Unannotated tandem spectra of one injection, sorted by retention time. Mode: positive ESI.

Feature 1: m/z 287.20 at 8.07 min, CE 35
144.09:999

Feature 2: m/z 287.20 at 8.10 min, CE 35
144.08:999

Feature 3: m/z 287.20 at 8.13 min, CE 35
144.06:999 269.04:23

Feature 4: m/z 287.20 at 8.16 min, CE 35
144.14:999 269.08:24

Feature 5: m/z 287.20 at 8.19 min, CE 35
144.06:999 269.06:26

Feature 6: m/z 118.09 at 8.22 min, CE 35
72.01:999

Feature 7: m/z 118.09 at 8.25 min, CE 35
72.03:999

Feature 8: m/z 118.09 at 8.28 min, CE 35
71.97:999

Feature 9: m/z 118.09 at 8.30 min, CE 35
71.93:999

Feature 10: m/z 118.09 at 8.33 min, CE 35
72.03:999

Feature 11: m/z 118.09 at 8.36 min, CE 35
71.99:999

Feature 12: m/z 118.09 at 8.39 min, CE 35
71.94:999

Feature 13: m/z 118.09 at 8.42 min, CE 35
72.15:999

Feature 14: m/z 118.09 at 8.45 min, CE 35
71.98:999

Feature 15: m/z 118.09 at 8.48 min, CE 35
72.00:999

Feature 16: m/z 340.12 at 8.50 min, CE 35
157.09:85 171.07:81 174.96:555 189.11:315 286.42:29 287.16:130 303.87:23 304.78:147 322.10:999 322.90:28

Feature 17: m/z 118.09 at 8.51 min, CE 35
72.00:999

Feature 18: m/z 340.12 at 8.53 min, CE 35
157.05:84 170.98:89 175.02:558 189.04:327 268.93:24 286.43:20 287.12:157 304.01:32 304.91:139 322.11:999 323.06:27

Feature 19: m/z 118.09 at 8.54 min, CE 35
71.96:999

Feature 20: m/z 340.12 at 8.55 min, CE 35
157.09:75 171.05:80 175.01:610 189.04:301 286.96:175 304.09:54 304.97:131 308.18:20 322.13:999 323.01:21

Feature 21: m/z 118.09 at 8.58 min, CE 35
72.01:999

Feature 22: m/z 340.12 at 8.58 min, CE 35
156.99:77 171.12:71 174.98:520 189.08:275 287.11:137 303.91:27 304.78:130 322.13:999

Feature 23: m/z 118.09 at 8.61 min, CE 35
71.98:999

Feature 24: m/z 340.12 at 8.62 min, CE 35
157.09:86 171.04:86 175.03:537 189.01:372 269.07:25 287.08:172 303.68:21 304.99:141 322.11:999 323.00:24

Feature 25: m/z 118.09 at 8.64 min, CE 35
71.98:999

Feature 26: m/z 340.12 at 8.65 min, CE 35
157.10:100 171.08:95 175.00:570 189.03:337 269.08:38 287.02:170 304.87:166 322.16:999

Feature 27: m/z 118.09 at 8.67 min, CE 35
72.00:999

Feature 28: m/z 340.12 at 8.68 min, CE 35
157.12:84 171.03:104 174.94:611 188.95:374 286.92:187 304.35:33 305.01:139 322.11:999

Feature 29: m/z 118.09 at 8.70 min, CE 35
72.11:999

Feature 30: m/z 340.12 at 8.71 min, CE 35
157.00:59 171.01:79 175.02:513 189.09:314 269.04:28 287.00:172 304.37:94 305.10:67 322.12:999

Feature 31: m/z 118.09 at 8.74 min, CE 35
72.00:999

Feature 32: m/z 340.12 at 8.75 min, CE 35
157.04:61 171.07:95 174.97:495 189.03:341 269.17:21 286.65:39 287.25:140 304.23:80 305.09:97 322.15:999

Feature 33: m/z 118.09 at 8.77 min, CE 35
71.98:999

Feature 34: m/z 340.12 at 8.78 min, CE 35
157.13:91 171.06:91 174.47:73 175.09:476 188.99:373 269.17:25 287.05:177 304.13:59 304.95:131 322.15:999

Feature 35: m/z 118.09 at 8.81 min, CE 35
71.97:999

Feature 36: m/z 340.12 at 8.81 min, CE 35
157.13:73 171.14:95 174.96:551 189.06:371 287.00:159 303.82:25 304.78:154 322.14:999

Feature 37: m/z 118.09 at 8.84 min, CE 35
71.98:999

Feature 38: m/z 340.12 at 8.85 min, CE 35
157.15:55 171.14:94 174.98:459 189.05:306 287.12:177 304.22:63 305.10:101 322.11:999

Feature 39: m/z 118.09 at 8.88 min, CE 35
71.97:999

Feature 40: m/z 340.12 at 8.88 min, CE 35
157.06:70 171.06:90 174.50:48 175.12:499 188.98:354 269.17:23 287.03:143 303.77:23 304.81:180 322.12:999 323.02:20

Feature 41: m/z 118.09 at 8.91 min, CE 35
72.04:999

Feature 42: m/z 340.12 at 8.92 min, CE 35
157.08:85 170.99:96 175.02:534 189.06:385 269.14:27 287.09:164 304.84:164 322.14:999 323.14:25

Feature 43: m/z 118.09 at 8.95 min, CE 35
71.98:999

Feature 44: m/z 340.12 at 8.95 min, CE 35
157.03:81 171.10:93 174.93:528 188.98:371 194.06:21 269.08:37 287.00:142 303.76:29 304.86:135 322.12:999 323.07:23

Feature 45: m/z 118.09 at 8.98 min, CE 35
72.01:999

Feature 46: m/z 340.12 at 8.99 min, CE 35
157.10:89 171.10:93 174.95:486 189.03:382 286.97:158 304.26:106 304.97:121 322.07:999 323.06:26

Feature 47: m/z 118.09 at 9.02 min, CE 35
71.99:999 99.96:23

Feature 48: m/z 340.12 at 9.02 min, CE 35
157.04:54 171.03:91 175.01:434 189.06:297 268.95:25 287.10:136 293.99:26 304.34:109 305.04:78 322.14:999 323.13:36

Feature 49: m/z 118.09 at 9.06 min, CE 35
71.99:999 100.07:30

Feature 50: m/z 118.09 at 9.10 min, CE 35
72.00:999 99.95:26

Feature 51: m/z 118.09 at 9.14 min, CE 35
71.98:999 100.00:28

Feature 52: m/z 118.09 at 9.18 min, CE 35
71.95:999 99.95:42

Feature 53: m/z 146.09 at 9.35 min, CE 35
60.01:110 86.00:255 87.00:750 100.02:33 102.00:65 104.04:588 111.03:41 118.07:28 128.08:999 129.03:465

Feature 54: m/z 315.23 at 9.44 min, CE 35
158.11:999

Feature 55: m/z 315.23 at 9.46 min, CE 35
158.11:999

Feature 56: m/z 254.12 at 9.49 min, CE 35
163.04:53 213.07:20 218.42:30 219.06:95 235.72:33 236.77:999

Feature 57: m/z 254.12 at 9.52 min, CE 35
163.05:70 213.05:22 218.94:120 235.39:56 236.83:999

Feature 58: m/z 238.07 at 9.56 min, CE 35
163.03:45 180.19:24 196.09:31 202.15:268 203.13:47 209.09:25 210.17:27 219.08:93 220.10:999 221.14:136

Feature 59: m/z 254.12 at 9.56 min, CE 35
163.06:58 198.15:25 209.18:21 211.14:22 212.71:133 218.87:138 225.22:35 226.11:36 231.00:65 235.55:31 236.23:275 236.91:999 239.29:35 254.13:55

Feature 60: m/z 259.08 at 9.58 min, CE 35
129.00:93 147.08:163 154.99:111 185.06:378 187.02:353 199.06:90 213.13:371 217.24:125 218.13:121 230.53:152 231.23:137 241.04:999 242.15:220 244.37:104

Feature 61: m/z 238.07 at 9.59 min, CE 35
120.06:25 163.04:25 180.11:25 196.03:43 202.09:272 203.11:34 209.12:30 210.23:37 219.06:78 220.10:999 221.14:139 223.11:22

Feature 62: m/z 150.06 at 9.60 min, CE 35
104.13:395 122.03:25 129.24:20 132.20:165 133.03:999 138.33:25

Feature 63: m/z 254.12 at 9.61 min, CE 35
163.04:59 198.22:37 212.38:73 213.03:200 218.22:44 219.01:129 225.22:35 226.13:40 230.93:141 235.52:37 236.30:461 236.98:999 239.22:59 254.06:45

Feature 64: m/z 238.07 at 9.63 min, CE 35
120.07:21 180.19:21 196.16:34 202.13:229 209.13:25 210.21:65 220.09:999 221.05:26 223.21:34

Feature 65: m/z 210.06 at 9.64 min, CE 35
169.05:32 174.97:77 182.10:35 187.03:20 192.87:999 195.14:60

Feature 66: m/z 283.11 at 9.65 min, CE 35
104.11:30 134.12:234 135.17:45 149.23:35 211.27:79 237.17:48 241.28:32 247.22:74 255.17:43 264.54:29 265.23:380 266.02:999 267.15:34 268.19:38

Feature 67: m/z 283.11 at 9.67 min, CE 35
104.08:52 109.14:28 134.10:286 135.16:83 163.05:30 177.27:30 210.29:36 211.31:89 241.24:41 247.25:89 255.05:61 265.38:799 266.05:999 267.16:54

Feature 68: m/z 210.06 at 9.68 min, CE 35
169.07:33 175.02:85 182.11:34 192.92:999 195.22:39

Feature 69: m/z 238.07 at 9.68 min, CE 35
119.97:24 196.10:77 197.11:30 202.07:210 209.24:42 210.26:150 220.06:999 221.23:45 222.39:20 223.26:55

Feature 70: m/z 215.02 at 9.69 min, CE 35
74.07:185 116.14:99 141.03:73 155.00:62 159.19:152 169.07:384 171.03:313 172.08:64 173.13:204 186.97:490 194.62:64 196.09:74 197.07:999 198.06:307

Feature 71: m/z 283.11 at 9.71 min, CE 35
104.04:31 121.10:29 134.12:182 135.09:42 162.99:23 210.19:25 211.20:75 212.13:24 237.19:23 247.37:86 255.21:27 265.35:516 266.01:999 267.20:38

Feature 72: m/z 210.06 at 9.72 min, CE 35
169.06:21 175.14:76 182.15:25 192.91:999 195.14:41

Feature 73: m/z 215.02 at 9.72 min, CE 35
74.05:97 140.83:65 155.00:84 159.09:132 169.06:403 170.29:92 170.95:303 173.07:155 174.12:65 187.09:415 194.30:64 197.04:999 198.14:242 215.09:70

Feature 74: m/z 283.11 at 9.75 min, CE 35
104.07:28 134.12:170 135.14:29 163.12:21 210.29:29 211.15:63 212.09:23 237.10:24 247.19:67 265.31:418 266.02:999 267.19:36 268.35:20

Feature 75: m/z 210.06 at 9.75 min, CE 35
174.99:70 182.26:20 192.92:999 195.14:38

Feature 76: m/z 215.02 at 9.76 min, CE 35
73.99:107 116.11:61 141.02:57 155.12:79 159.12:63 169.03:375 170.30:48 171.10:257 173.15:150 187.00:386 194.40:52 197.00:999 198.07:243 215.18:45

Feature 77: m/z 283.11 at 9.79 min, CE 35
104.02:35 134.10:123 135.08:23 163.01:24 210.33:26 211.29:48 247.29:34 264.74:32 265.34:327 266.06:999 267.15:32

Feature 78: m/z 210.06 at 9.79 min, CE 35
175.09:84 192.98:999 195.15:32

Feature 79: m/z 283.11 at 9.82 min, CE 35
103.99:30 134.20:61 135.20:21 165.11:42 210.19:21 211.23:27 237.15:26 241.23:20 247.31:32 264.38:42 265.35:283 266.00:999 267.20:37

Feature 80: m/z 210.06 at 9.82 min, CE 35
175.11:80 182.15:22 192.95:999 195.18:23

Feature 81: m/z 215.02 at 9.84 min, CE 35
74.06:102 141.06:95 155.05:58 157.96:64 159.16:110 169.11:469 170.45:57 171.08:166 173.09:145 174.15:49 186.96:415 197.01:999 198.11:212 203.49:76

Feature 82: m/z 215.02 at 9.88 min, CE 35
74.05:71 141.03:85 155.16:70 158.18:82 159.21:95 168.96:442 170.91:180 173.17:142 186.58:66 187.19:231 197.09:999 198.15:132 203.42:93 215.08:45

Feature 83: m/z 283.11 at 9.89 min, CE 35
104.08:28 134.09:66 211.20:31 247.32:26 265.84:999

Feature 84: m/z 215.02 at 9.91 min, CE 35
73.98:81 141.06:68 154.95:70 158.12:59 159.03:61 169.07:459 170.96:203 172.19:46 173.14:85 187.00:333 192.29:43 197.14:999 198.20:137 203.38:82

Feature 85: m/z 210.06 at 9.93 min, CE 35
174.99:92 179.20:68 191.19:29 192.93:999 194.04:25

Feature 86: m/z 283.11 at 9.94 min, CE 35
104.07:23 134.14:82 135.17:29 211.30:31 247.29:23 265.83:999

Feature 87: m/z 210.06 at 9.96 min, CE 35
175.01:97 179.11:55 191.37:26 192.94:999 193.97:28

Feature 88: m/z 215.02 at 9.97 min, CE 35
74.06:95 116.08:51 130.15:35 133.13:33 155.19:82 158.18:37 159.11:53 169.07:600 171.02:101 173.09:59 173.90:38 187.09:212 197.08:999 198.14:116

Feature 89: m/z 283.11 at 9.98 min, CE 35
104.07:23 134.11:77 211.26:35 247.29:33 264.71:22 265.83:999 267.06:20

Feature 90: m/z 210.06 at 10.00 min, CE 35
174.94:95 179.16:49 191.28:23 192.91:999 193.96:29

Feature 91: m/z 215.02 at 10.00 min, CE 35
74.10:84 116.05:37 130.12:40 155.08:44 158.03:41 159.13:46 169.12:401 170.95:116 172.15:27 173.18:104 179.22:37 187.09:180 197.05:999 198.12:96

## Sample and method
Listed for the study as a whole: Medicago truncatula, blank sample
Instrument: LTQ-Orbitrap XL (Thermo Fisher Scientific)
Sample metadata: organism: Medicago truncatula; treatment: Unlabeled; cultivar: Jemalong A17; tissue: shoot
Dataset: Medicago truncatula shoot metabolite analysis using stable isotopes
